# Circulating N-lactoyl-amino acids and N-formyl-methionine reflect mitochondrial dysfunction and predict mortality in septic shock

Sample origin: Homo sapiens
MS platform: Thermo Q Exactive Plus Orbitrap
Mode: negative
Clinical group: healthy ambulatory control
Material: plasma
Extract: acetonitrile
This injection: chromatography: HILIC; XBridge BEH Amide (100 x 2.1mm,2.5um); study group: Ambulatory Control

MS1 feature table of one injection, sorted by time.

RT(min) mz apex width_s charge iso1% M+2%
4.88 171.020 3.4e4 42 - - -
4.88 214.049 3.3e4 6 - - -
4.88 207.051 3.2e4 11 - - -
4.88 397.116 3.1e4 14 - - -
4.88 122.033 3.1e4 14 - - -
4.90 103.040 6.9e5 37 - - -
4.90 499.052 6.1e5 5 - - -
4.90 521.033 5.5e5 6 1 14 20
4.90 543.015 3.6e5 6 1 13 21
4.90 227.961 3.2e5 6 - - -
4.90 275.032 2.0e5 7 - - -
4.90 646.049 2.0e5 5 - - -
4.90 396.019 1.4e5 6 - - -
4.90 793.045 1.4e5 5 - - -
4.90 668.031 1.2e5 5 - - -
4.90 501.047 1.2e5 5 - - -
4.90 326.109 1.1e5 12 - - -
4.90 345.097 1.0e5 6 - - -
4.90 223.933 8.1e4 6 - - -
4.90 815.028 7.8e4 5 - - -
4.90 711.995 5.4e4 5 - - -
4.90 349.125 5.3e4 7 - - -
4.90 123.998 5.1e4 9 - - -
4.90 194.026 3.7e4 11 - - -
4.92 418.001 5.1e5 7 1 9 -
4.92 286.978 3.2e5 8 - - -
4.92 564.997 2.1e5 6 - - -
4.92 88.041 1.6e5 9 - - -
4.92 124.053 1.6e5 14 - - -
4.92 482.124 1.3e5 5 - - -
4.92 174.077 1.1e5 9 - - -
4.92 175.018 1.0e5 7 - - -
4.92 690.012 8.0e4 5 - - -
4.92 285.095 7.9e4 8 - - -
4.92 558.989 6.6e4 5 - - -
4.92 150.017 6.6e4 7 - - -
4.92 433.975 6.4e4 6 - - -
4.92 338.110 5.8e4 8 - - -
4.92 310.009 5.5e4 6 - - -
4.92 580.971 5.4e4 6 - - -
